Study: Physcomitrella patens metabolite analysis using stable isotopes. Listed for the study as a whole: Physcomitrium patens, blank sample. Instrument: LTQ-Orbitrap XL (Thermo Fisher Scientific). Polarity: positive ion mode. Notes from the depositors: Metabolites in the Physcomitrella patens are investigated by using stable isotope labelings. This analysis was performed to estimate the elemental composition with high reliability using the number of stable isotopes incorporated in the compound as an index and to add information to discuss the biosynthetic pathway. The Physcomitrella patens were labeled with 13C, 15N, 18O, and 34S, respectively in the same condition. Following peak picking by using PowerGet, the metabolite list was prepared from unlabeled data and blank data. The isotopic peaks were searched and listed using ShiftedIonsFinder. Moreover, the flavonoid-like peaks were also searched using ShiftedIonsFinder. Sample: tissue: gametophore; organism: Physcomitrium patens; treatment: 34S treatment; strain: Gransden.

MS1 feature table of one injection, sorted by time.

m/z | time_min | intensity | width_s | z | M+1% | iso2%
195.648 | 15.70 | 4.9e4 | 11 | - | - | -
288.171 | 15.70 | 3.5e4 | 11 | - | - | -
425.268 | 15.70 | 2.6e4 | 8 | - | - | -
330.218 | 15.70 | 1.8e4 | 12 | - | - | -
460.158 | 15.72 | 4.7e4 | 8 | - | - | -
339.335 | 15.72 | 3.3e4 | 15 | - | - | -
379.124 | 15.72 | 2.6e4 | 8 | - | - | -
242.085 | 15.72 | 2.0e4 | 12 | - | - | -
388.117 | 15.75 | 1.8e4 | 8 | - | - | -
180.144 | 15.78 | 4.5e4 | 13 | 2 | 34 | -
390.113 | 15.78 | 1.7e4 | 8 | - | - | -
316.085 | 15.81 | 5.4e4 | 9 | - | - | -
318.081 | 15.81 | 3.4e4 | 9 | - | - | -
238.191 | 15.84 | 1.4e5 | 12 | 1 | 16 | -
361.077 | 15.84 | 3.7e4 | 7 | - | - | -
610.225 | 15.84 | 2.5e4 | 24 | - | - | -
479.187 | 15.84 | 2.3e4 | 9 | - | - | -
406.134 | 15.84 | 1.9e4 | 9 | - | - | -
808.208 | 15.84 | 1.7e4 | 9 | - | - | -
377.648 | 15.87 | 4.7e4 | 8 | 2 | 31 | -
404.607 | 15.87 | 3.2e4 | 9 | - | - | -
771.315 | 15.87 | 2.9e4 | 9 | 1 | 31 | -
276.108 | 15.87 | 2.7e4 | 8 | - | - | -
243.183 | 15.90 | 2.6e4 | 9 | - | - | -
158.003 | 15.96 | 1.3e5 | 18 | - | - | -
522.182 | 15.96 | 4.7e4 | 9 | 1 | 32 | -
262.129 | 15.96 | 4.2e4 | 8 | - | - | -
730.406 | 15.96 | 2.7e4 | 8 | 1 | 41 | -
180.138 | 15.96 | 2.4e4 | 8 | - | - | -
392.075 | 15.96 | 2.2e4 | 12 | - | - | -
353.144 | 15.96 | 1.8e4 | 10 | - | - | -
392.133 | 15.96 | 1.7e4 | 6 | - | - | -
315.119 | 15.99 | 1.2e5 | 10 | 1 | 16 | -
359.281 | 15.99 | 6.6e4 | 12 | 1 | 23 | -
499.054 | 15.99 | 4.5e4 | 8 | 1 | 21 | -
283.081 | 15.99 | 3.4e4 | 10 | - | - | -
356.155 | 15.99 | 2.5e4 | 8 | - | - | -
487.047 | 15.99 | 2.5e4 | 8 | - | - | -
163.152 | 15.99 | 2.1e4 | 16 | - | - | -
384.187 | 15.99 | 1.9e4 | 10 | - | - | -
339.129 | 15.99 | 1.8e4 | 8 | - | - | -
515.187 | 16.03 | 3.6e4 | 8 | - | - | -
392.088 | 16.03 | 3.5e4 | 12 | - | - | -
325.296 | 16.03 | 3.4e4 | 12 | 1 | 22 | -
267.134 | 16.06 | 7.6e4 | 11 | 1 | 14 | -
302.196 | 16.06 | 3.3e4 | 11 | - | - | -
273.779 | 16.10 | 2.4e4 | 9 | 3 | 52 | -
410.165 | 16.10 | 2.0e4 | 9 | - | - | -
271.092 | 16.14 | 6.0e4 | 10 | - | - | -
315.108 | 16.14 | 5.2e4 | 10 | - | - | -
369.027 | 16.14 | 2.7e4 | 10 | - | - | -
415.032 | 16.14 | 2.6e4 | 10 | - | - | -
312.165 | 16.14 | 2.3e4 | 14 | - | - | -
279.086 | 16.14 | 2.1e4 | 10 | - | - | -
219.065 | 16.14 | 2.1e4 | 10 | - | - | -
173.136 | 16.18 | 8.5e4 | 12 | 2 | 18 | -
214.655 | 16.18 | 4.1e4 | 12 | 2 | 27 | -
428.302 | 16.18 | 3.6e4 | 12 | 1 | 26 | -
236.678 | 16.18 | 2.6e4 | 14 | - | - | -
368.155 | 16.18 | 2.5e4 | 14 | - | - | -
265.112 | 16.18 | 1.9e4 | 12 | - | - | -
364.124 | 16.22 | 7.5e4 | 10 | - | - | -
370.135 | 16.22 | 2.4e4 | 12 | - | - | -
158.003 | 16.31 | 1.3e5 | 21 | - | - | -
370.244 | 16.31 | 1.9e4 | 8 | - | - | -
325.186 | 16.34 | 7.0e4 | 10 | 1 | 16 | -
180.154 | 16.37 | 2.1e4 | 10 | 2 | 38 | -
281.113 | 16.40 | 1.3e5 | 9 | 1 | 14 | -
359.287 | 16.40 | 1.0e5 | 10 | 1 | 14 | 25
180.138 | 16.40 | 3.9e4 | 10 | 2 | 21 | -
180.151 | 16.40 | 3.9e4 | 14 | 2 | 21 | -
359.299 | 16.40 | 3.3e4 | 14 | 1 | 16 | -
359.256 | 16.40 | 2.9e4 | 7 | - | - | -
180.152 | 16.40 | 2.5e4 | 10 | 2 | 32 | -
360.291 | 16.40 | 2.5e4 | 9 | - | - | -
359.304 | 16.40 | 2.0e4 | 10 | - | - | -
180.132 | 16.40 | 1.7e4 | 11 | - | - | -
286.191 | 16.43 | 1.4e5 | 10 | 1 | 16 | -
244.144 | 16.43 | 1.3e5 | 10 | 1 | 12 | -
272.212 | 16.43 | 7.0e4 | 10 | 1 | 15 | -
395.257 | 16.43 | 5.3e4 | 10 | 1 | 23 | 31
216.150 | 16.43 | 2.7e4 | 10 | - | - | -
120.081 | 16.43 | 2.5e4 | 7 | - | - | -
300.197 | 16.43 | 2.0e4 | 9 | 1 | 28 | -
556.099 | 16.43 | 1.8e4 | 12 | 1 | 18 | -
530.330 | 16.43 | 1.8e4 | 10 | - | - | -
353.144 | 16.46 | 1.3e5 | 16 | 1 | 14 | -
370.171 | 16.46 | 8.9e4 | 16 | 1 | 13 | -
422.276 | 16.46 | 6.8e4 | 10 | 1 | 16 | -
335.134 | 16.46 | 4.3e4 | 9 | 1 | 15 | -
180.149 | 16.46 | 3.7e4 | 12 | 2 | 22 | -
434.129 | 16.46 | 3.0e4 | 9 | - | - | -
359.265 | 16.46 | 2.6e4 | 17 | 1 | 26 | -
349.113 | 16.46 | 2.2e4 | 16 | - | - | -
558.096 | 16.46 | 2.2e4 | 10 | 1 | 27 | 51
180.134 | 16.46 | 2.0e4 | 10 | 2 | 37 | -
407.064 | 16.46 | 1.8e4 | 16 | - | - | -
180.159 | 16.46 | 1.8e4 | 52 | - | - | -
474.173 | 16.48 | 9.1e4 | 9 | 1 | 22 | -
158.961 | 16.48 | 7.1e4 | 193 | - | - | -
284.207 | 16.48 | 5.5e4 | 9 | 1 | 11 | -
239.149 | 16.48 | 4.5e4 | 11 | 1 | 11 | -
256.175 | 16.48 | 4.2e4 | 11 | - | - | -
348.129 | 16.48 | 2.2e4 | 9 | - | - | -
468.171 | 16.48 | 1.7e4 | 9 | - | - | -
522.182 | 16.51 | 7.2e4 | 10 | 1 | 15 | -
265.557 | 16.51 | 2.1e4 | 10 | - | - | -
312.165 | 16.51 | 2.0e4 | 22 | 1 | 17 | -
478.156 | 16.51 | 1.9e4 | 12 | - | - | -
347.097 | 16.55 | 1.1e5 | 8 | 1 | 16 | -
382.134 | 16.55 | 9.9e4 | 8 | 1 | 17 | -
493.214 | 16.55 | 7.7e4 | 10 | 1 | 20 | -
514.215 | 16.55 | 7.4e4 | 8 | 1 | 21 | -
365.108 | 16.55 | 3.6e4 | 8 | - | - | -
378.639 | 16.55 | 1.9e4 | 11 | - | - | -
384.150 | 16.58 | 1.4e5 | 14 | 1 | 16 | -
398.202 | 16.58 | 5.8e4 | 12 | 1 | 17 | -
367.124 | 16.58 | 3.7e4 | 14 | 1 | 16 | -
377.641 | 16.58 | 3.3e4 | 11 | - | - | -
412.182 | 16.58 | 2.4e4 | 12 | - | - | -
249.060 | 16.58 | 2.2e4 | 9 | - | - | -
400.218 | 16.58 | 1.7e4 | 9 | - | - | -
158.003 | 16.62 | 1.4e5 | 23 | - | - | -
215.662 | 16.62 | 6.5e4 | 10 | 2 | 20 | -
430.318 | 16.62 | 4.1e4 | 10 | 1 | 27 | -
238.165 | 16.62 | 2.3e4 | 10 | - | - | -
378.140 | 16.66 | 7.6e4 | 10 | 1 | 11 | -
406.171 | 16.66 | 4.0e4 | 10 | - | - | -
414.197 | 16.66 | 3.8e4 | 10 | 1 | 14 | -
392.119 | 16.66 | 3.1e4 | 12 | - | - | -
368.155 | 16.66 | 1.9e4 | 10 | - | - | -
437.346 | 16.66 | 1.8e4 | 53 | - | - | -
396.186 | 16.66 | 1.7e4 | 20 | 1 | 26 | -
350.135 | 16.71 | 1.1e5 | 20 | 1 | 19 | -
954.368 | 16.71 | 4.5e4 | 10 | 1 | 48 | -
383.155 | 16.71 | 3.8e4 | 10 | - | - | -
477.688 | 16.71 | 3.7e4 | 10 | 2 | 39 | -
428.213 | 16.71 | 2.9e4 | 10 | - | - | -
376.124 | 16.75 | 9.4e4 | 10 | 1 | 17 | -
396.177 | 16.75 | 7.8e4 | 10 | 1 | 20 | -
404.155 | 16.75 | 1.8e4 | 10 | - | - | -
325.149 | 16.79 | 1.4e5 | 10 | 1 | 12 | -
171.149 | 16.79 | 1.3e5 | 109 | - | - | -
163.097 | 16.79 | 1.2e5 | 10 | - | - | -
468.171 | 16.79 | 1.0e5 | 10 | 1 | 20 | -
210.551 | 16.79 | 7.0e4 | 10 | - | - | -
370.207 | 16.79 | 3.9e4 | 10 | - | - | -
117.091 | 16.79 | 2.8e4 | 10 | - | - | -
379.069 | 16.79 | 2.3e4 | 10 | - | - | -
425.074 | 16.79 | 2.2e4 | 10 | - | - | -
415.045 | 16.79 | 2.2e4 | 10 | - | - | -
298.097 | 16.87 | 8.2e4 | 10 | - | - | -
300.093 | 16.87 | 5.2e4 | 10 | - | - | -
421.043 | 16.92 | 6.8e4 | 12 | 1 | 13 | -
288.192 | 16.92 | 4.0e4 | 14 | 1 | 13 | 10
414.161 | 16.92 | 3.2e4 | 15 | 1 | 17 | -
231.050 | 16.92 | 2.5e4 | 12 | - | - | -
378.202 | 16.92 | 2.2e4 | 10 | - | - | -
214.655 | 16.92 | 1.8e4 | 12 | - | - | -
420.035 | 16.92 | 1.7e4 | 7 | - | - | -
412.182 | 16.96 | 1.2e5 | 12 | 1 | 18 | -
243.686 | 16.96 | 4.4e4 | 10 | 2 | 25 | -
486.365 | 16.96 | 3.1e4 | 10 | - | - | -
261.139 | 17.00 | 6.2e4 | 7 | - | - | -
448.194 | 17.00 | 5.8e4 | 12 | 1 | 22 | -
261.151 | 17.00 | 5.8e4 | 7 | - | - | -
627.261 | 17.00 | 2.5e4 | 12 | - | - | -
416.374 | 17.00 | 2.2e4 | 73 | - | - | -
445.134 | 17.04 | 9.4e4 | 7 | 1 | 18 | -
462.161 | 17.04 | 7.4e4 | 9 | 1 | 19 | -
436.342 | 17.04 | 6.4e4 | 101 | - | - | -
309.097 | 17.04 | 4.5e4 | 9 | - | - | -
312.165 | 17.04 | 3.6e4 | 12 | - | - | -
132.102 | 17.04 | 3.1e4 | 12 | - | - | -
262.142 | 17.04 | 2.5e4 | 9 | - | - | -
274.176 | 17.04 | 1.9e4 | 9 | - | - | -
361.069 | 17.04 | 1.8e4 | 9 | - | - | -
351.041 | 17.04 | 1.7e4 | 9 | - | - | -
418.080 | 17.11 | 3.2e4 | 12 | - | - | -
324.165 | 17.11 | 3.2e4 | 12 | - | - | -
420.076 | 17.11 | 3.0e4 | 14 | 1 | 17 | -
352.197 | 17.11 | 2.0e4 | 9 | - | - | -
197.128 | 17.15 | 1.3e5 | 10 | 2 | 20 | -
349.113 | 17.15 | 8.8e4 | 12 | 1 | 17 | -
368.127 | 17.15 | 3.0e4 | 10 | - | - | -
249.061 | 17.15 | 1.8e4 | 12 | - | - | -
443.027 | 17.19 | 1.4e5 | 12 | - | - | -
438.048 | 17.19 | 8.8e4 | 12 | - | - | -
397.022 | 17.19 | 3.7e4 | 10 | - | - | -
219.528 | 17.19 | 2.2e4 | 10 | - | - | -
408.087 | 17.19 | 2.1e4 | 7 | - | - | -
579.176 | 17.19 | 1.7e4 | 12 | - | - | -
396.014 | 17.23 | 4.9e4 | 12 | - | - | -
163.039 | 17.23 | 4.2e4 | 18 | - | - | -
360.129 | 17.23 | 2.6e4 | 10 | - | - | -
513.229 | 17.31 | 6.5e4 | 9 | - | - | -
522.091 | 17.31 | 5.7e4 | 9 | - | - | -
350.135 | 17.31 | 5.3e4 | 9 | 1 | 16 | -
485.198 | 17.31 | 2.8e4 | 10 | - | - | -
456.244 | 17.31 | 2.8e4 | 15 | 1 | 27 | -
261.549 | 17.31 | 2.5e4 | 10 | - | - | -
220.118 | 17.31 | 2.0e4 | 9 | - | - | -
158.961 | 17.35 | 9.0e4 | 164 | - | - | -
223.108 | 17.35 | 1.9e4 | 8 | - | - | -
187.156 | 17.38 | 1.3e5 | 9 | 2 | 12 | -
428.213 | 17.38 | 1.0e5 | 15 | 1 | 21 | -
373.309 | 17.38 | 8.8e4 | 9 | 1 | 17 | -
187.158 | 17.38 | 6.9e4 | 9 | 2 | 23 | -
286.228 | 17.38 | 6.8e4 | 10 | 1 | 19 | -
373.315 | 17.38 | 5.1e4 | 9 | 1 | 30 | -
187.164 | 17.38 | 4.1e4 | 9 | 2 | 27 | -
247.165 | 17.38 | 3.9e4 | 7 | - | - | -
187.658 | 17.38 | 3.5e4 | 9 | - | - | -
187.169 | 17.38 | 3.4e4 | 9 | - | - | -
187.139 | 17.38 | 3.1e4 | 12 | - | - | -
187.135 | 17.38 | 3.1e4 | 9 | - | - | -
373.330 | 17.38 | 2.9e4 | 10 | - | - | -
373.271 | 17.38 | 2.8e4 | 12 | - | - | -
373.344 | 17.38 | 2.6e4 | 14 | - | - | -
187.128 | 17.38 | 2.4e4 | 9 | - | - | -
373.259 | 17.38 | 2.3e4 | 10 | - | - | -
187.173 | 17.38 | 2.2e4 | 9 | - | - | -
187.121 | 17.38 | 2.1e4 | 7 | - | - | -
187.180 | 17.38 | 2.1e4 | 9 | - | - | -
392.241 | 17.38 | 1.9e4 | 7 | - | - | -
373.246 | 17.38 | 1.8e4 | 10 | - | - | -
187.181 | 17.38 | 1.8e4 | 7 | - | - | -
373.233 | 17.38 | 1.8e4 | 9 | - | - | -
388.087 | 17.40 | 8.1e4 | 15 | 1 | 18 | -
436.292 | 17.40 | 7.7e4 | 10 | 1 | 22 | -
409.273 | 17.40 | 5.8e4 | 10 | - | - | -
393.176 | 17.40 | 5.0e4 | 13 | 1 | 19 | -
300.207 | 17.40 | 4.4e4 | 9 | - | - | -
188.152 | 17.40 | 4.3e4 | 10 | 2 | 32 | -
120.081 | 17.40 | 4.0e4 | 9 | - | - | -
544.346 | 17.40 | 2.8e4 | 10 | 1 | 26 | -
188.107 | 17.40 | 2.1e4 | 9 | - | - | -
188.656 | 17.40 | 2.0e4 | 18 | - | - | -
465.106 | 17.40 | 1.9e4 | 13 | - | - | -
374.309 | 17.40 | 1.9e4 | 10 | - | - | -
216.149 | 17.40 | 1.8e4 | 10 | - | - | -
187.146 | 17.43 | 7.4e4 | 12 | 2 | 26 | -
214.655 | 17.43 | 5.8e4 | 10 | 2 | 26 | -
373.319 | 17.43 | 3.0e4 | 12 | - | - | -
187.132 | 17.43 | 2.6e4 | 9 | - | - | -
187.170 | 17.43 | 2.3e4 | 10 | - | - | -
314.213 | 17.43 | 2.2e4 | 28 | - | - | -
394.022 | 17.43 | 1.8e4 | 16 | - | - | -
373.243 | 17.43 | 1.8e4 | 10 | - | - | -
294.101 | 17.46 | 4.4e4 | 7 | - | - | -
395.674 | 17.46 | 3.4e4 | 14 | 2 | 37 | -
296.096 | 17.46 | 3.3e4 | 7 | - | - | -
187.143 | 17.46 | 3.0e4 | 14 | 2 | 28 | -
302.207 | 17.49 | 1.0e5 | 9 | 1 | 14 | -
141.959 | 17.52 | 8.4e4 | 288 | - | - | -
300.202 | 17.52 | 7.5e4 | 9 | 1 | 11 | -
328.233 | 17.52 | 3.7e4 | 9 | - | - | -
283.175 | 17.52 | 3.6e4 | 9 | - | - | -
324.165 | 17.52 | 1.9e4 | 9 | - | - | -
359.281 | 17.55 | 1.4e5 | 9 | 1 | 21 | -
180.144 | 17.55 | 1.0e5 | 10 | 2 | 16 | -
132.102 | 17.55 | 3.8e4 | 8 | - | - | -
313.103 | 17.55 | 3.5e4 | 8 | - | - | -
262.142 | 17.55 | 3.3e4 | 7 | - | - | -
366.130 | 17.55 | 1.9e4 | 7 | - | - | -
396.186 | 17.55 | 1.7e4 | 8 | - | - | -
332.182 | 17.55 | 1.7e4 | 7 | - | - | -
368.155 | 17.57 | 6.3e4 | 10 | - | - | -
398.166 | 17.57 | 2.7e4 | 10 | - | - | -
171.065 | 17.57 | 2.4e4 | 6 | - | - | -
309.181 | 17.57 | 2.4e4 | 8 | - | - | -
187.651 | 17.60 | 8.8e4 | 6 | 2 | 39 | -
555.219 | 17.60 | 4.0e4 | 6 | - | - | -
188.067 | 17.60 | 2.4e4 | 4 | - | - | -
585.229 | 17.60 | 1.8e4 | 8 | - | - | -
197.941 | 17.60 | 1.7e4 | 8 | - | - | -
409.273 | 17.62 | 1.1e5 | 9 | 1 | 24 | 31
286.228 | 17.62 | 6.6e4 | 9 | 1 | 16 | -
206.094 | 17.62 | 5.7e4 | 8 | - | - | -
146.060 | 17.62 | 4.6e4 | 8 | - | - | -
305.022 | 17.62 | 3.7e4 | 8 | - | - | -
250.082 | 17.62 | 3.0e4 | 8 | - | - | -
294.993 | 17.62 | 2.8e4 | 8 | - | - | -
159.092 | 17.62 | 2.1e4 | 9 | - | - | -
575.151 | 17.62 | 1.9e4 | 9 | - | - | -
322.012 | 17.62 | 1.8e4 | 8 | - | - | -
188.630 | 17.62 | 1.7e4 | 11 | - | - | -
436.292 | 17.65 | 5.6e4 | 11 | - | - | -
120.081 | 17.65 | 3.4e4 | 8 | - | - | -
205.092 | 17.65 | 3.2e4 | 11 | - | - | -
187.174 | 17.65 | 2.8e4 | 8 | - | - | -
174.091 | 17.65 | 2.7e4 | 8 | - | - | -
187.129 | 17.65 | 2.1e4 | 5 | - | - | -
373.318 | 17.65 | 2.1e4 | 13 | - | - | -
373.358 | 17.65 | 1.9e4 | 6 | - | - | -
578.124 | 17.65 | 1.8e4 | 16 | - | - | -
321.184 | 17.68 | 1.0e5 | 8 | 1 | 14 | 58
371.641 | 17.68 | 4.4e4 | 9 | 2 | 36 | -
372.639 | 17.68 | 3.0e4 | 10 | 2 | 31 | -
531.135 | 17.71 | 2.7e4 | 10 | - | - | -
548.161 | 17.74 | 1.1e5 | 8 | - | - | -
152.128 | 17.74 | 5.2e4 | 14 | - | - | -
209.048 | 17.74 | 4.1e4 | 10 | - | - | -
180.159 | 17.74 | 3.9e4 | 46 | 1 | 8 | -
324.069 | 17.74 | 3.0e4 | 21 | 1 | 16 | -
382.171 | 17.74 | 2.2e4 | 8 | - | - | -
136.105 | 17.74 | 2.1e4 | 16 | - | - | -
428.302 | 17.77 | 6.2e4 | 11 | 1 | 25 | -
190.071 | 17.77 | 3.7e4 | 324 | - | - | -
396.150 | 17.77 | 2.4e4 | 10 | - | - | -
167.055 | 17.77 | 2.4e4 | 17 | - | - | -
214.655 | 17.81 | 8.0e4 | 11 | 2 | 26 | -
248.113 | 17.81 | 2.2e4 | 9 | - | - | -
436.145 | 17.85 | 1.9e4 | 10 | - | - | -
386.647 | 17.85 | 1.8e4 | 12 | - | - | -
600.215 | 17.93 | 1.5e5 | 10 | 1 | 20 | -
531.135 | 17.97 | 5.7e4 | 10 | 1 | 27 | -
390.140 | 18.01 | 8.2e4 | 12 | 1 | 16 | -
223.660 | 18.01 | 2.2e4 | 12 | - | - | -
418.171 | 18.01 | 1.9e4 | 10 | - | - | -
499.054 | 18.05 | 1.1e5 | 10 | 1 | 22 | -
411.186 | 18.05 | 1.1e5 | 12 | 1 | 17 | -
283.081 | 18.05 | 8.5e4 | 10 | 1 | 13 | -
490.192 | 18.05 | 3.7e4 | 10 | - | - | -
456.244 | 18.05 | 2.4e4 | 10 | - | - | -
467.116 | 18.05 | 1.9e4 | 10 | - | - | -
498.046 | 18.05 | 1.9e4 | 10 | - | - | -
265.112 | 18.09 | 6.1e4 | 10 | - | - | -
158.003 | 18.14 | 1.4e5 | 82 | - | - | -
323.197 | 18.14 | 1.4e5 | 10 | 1 | 18 | -
450.125 | 18.14 | 1.2e5 | 10 | 1 | 18 | -
392.218 | 18.14 | 5.0e4 | 17 | 1 | 19 | -
395.674 | 18.14 | 2.9e4 | 22 | 2 | 44 | -
433.098 | 18.14 | 2.8e4 | 10 | - | - | -
516.198 | 18.14 | 2.0e4 | 7 | - | - | -
437.346 | 18.14 | 1.9e4 | 145 | - | - | -
362.145 | 18.18 | 8.3e4 | 10 | - | - | -
585.054 | 18.18 | 4.2e4 | 10 | - | - | -
495.114 | 18.18 | 3.9e4 | 10 | - | - | -
395.097 | 18.18 | 3.7e4 | 10 | 1 | 20 | -
294.101 | 18.18 | 3.6e4 | 10 | - | - | -
581.305 | 18.18 | 2.9e4 | 7 | - | - | -
296.096 | 18.18 | 2.9e4 | 10 | - | - | -
377.087 | 18.18 | 1.9e4 | 10 | - | - | -
377.641 | 18.18 | 1.8e4 | 10 | - | - | -
427.157 | 18.22 | 1.4e5 | 10 | - | - | -
404.119 | 18.22 | 1.1e5 | 10 | - | - | -
384.187 | 18.22 | 1.0e5 | 10 | 1 | 17 | -
387.092 | 18.22 | 8.8e4 | 10 | - | - | -
367.160 | 18.22 | 7.6e4 | 10 | 1 | 17 | -
349.149 | 18.22 | 6.1e4 | 10 | - | - | -
412.218 | 18.22 | 4.1e4 | 10 | - | - | -
261.181 | 18.26 | 1.4e5 | 10 | - | - | -
398.166 | 18.26 | 4.1e4 | 38 | 1 | 18 | -
394.022 | 18.30 | 7.3e4 | 10 | 1 | 15 | -
181.050 | 18.30 | 5.2e4 | 10 | - | - | -
397.993 | 18.30 | 4.3e4 | 10 | - | - | -
316.103 | 18.30 | 4.2e4 | 25 | 1 | 14 | -
399.001 | 18.30 | 3.5e4 | 10 | - | - | -
231.990 | 18.30 | 3.4e4 | 10 | - | - | -
651.065 | 18.30 | 3.0e4 | 10 | - | - | -
369.040 | 18.30 | 2.7e4 | 10 | - | - | -
388.160 | 18.30 | 2.6e4 | 10 | - | - | -
408.177 | 18.30 | 2.5e4 | 10 | - | - | -
443.027 | 18.30 | 2.1e4 | 7 | - | - | -
343.102 | 18.30 | 2.1e4 | 7 | - | - | -
388.972 | 18.30 | 1.8e4 | 10 | - | - | -
452.213 | 18.34 | 1.1e5 | 10 | 1 | 22 | -
344.228 | 18.38 | 1.1e5 | 12 | 1 | 14 | -
488.271 | 18.38 | 1.1e5 | 9 | 1 | 20 | -
738.281 | 18.38 | 6.1e4 | 14 | 1 | 42 | 65
770.271 | 18.38 | 4.2e4 | 12 | 1 | 36 | 65
327.201 | 18.38 | 3.4e4 | 9 | - | - | -
471.244 | 18.38 | 3.3e4 | 9 | - | - | -
372.259 | 18.38 | 2.9e4 | 9 | - | - | -
371.641 | 18.38 | 2.0e4 | 18 | 2 | 42 | -
376.223 | 18.42 | 3.2e4 | 9 | - | - | -
248.149 | 18.42 | 1.8e4 | 11 | - | - | -
456.244 | 18.46 | 8.7e4 | 9 | 1 | 18 | -
166.086 | 18.46 | 3.8e4 | 11 | - | - | -
393.176 | 18.46 | 3.0e4 | 9 | - | - | -
251.096 | 18.46 | 2.8e4 | 9 | - | - | -
756.282 | 18.46 | 2.3e4 | 23 | 1 | 31 | -
465.106 | 18.46 | 1.9e4 | 11 | - | - | -
233.056 | 18.46 | 1.8e4 | 9 | - | - | -
420.150 | 18.49 | 1.1e5 | 8 | 1 | 17 | -
362.208 | 18.49 | 5.7e4 | 11 | - | - | -
594.230 | 18.49 | 5.3e4 | 21 | 1 | 35 | -
667.235 | 18.49 | 3.8e4 | 8 | - | - | -
385.113 | 18.49 | 3.0e4 | 8 | - | - | -
599.390 | 18.49 | 3.0e4 | 13 | 1 | 32 | -
300.199 | 18.49 | 2.9e4 | 16 | 2 | 32 | -
407.281 | 18.49 | 2.8e4 | 8 | - | - | -
204.144 | 18.49 | 2.0e4 | 8 | - | - | -
468.059 | 18.53 | 1.4e5 | 9 | 1 | 17 | -
404.155 | 18.53 | 1.2e5 | 11 | - | - | -
337.092 | 18.53 | 7.6e4 | 9 | 1 | 18 | -
428.213 | 18.53 | 7.1e4 | 11 | 1 | 22 | -
467.051 | 18.53 | 6.4e4 | 9 | - | - | -
762.246 | 18.53 | 6.3e4 | 9 | - | - | -
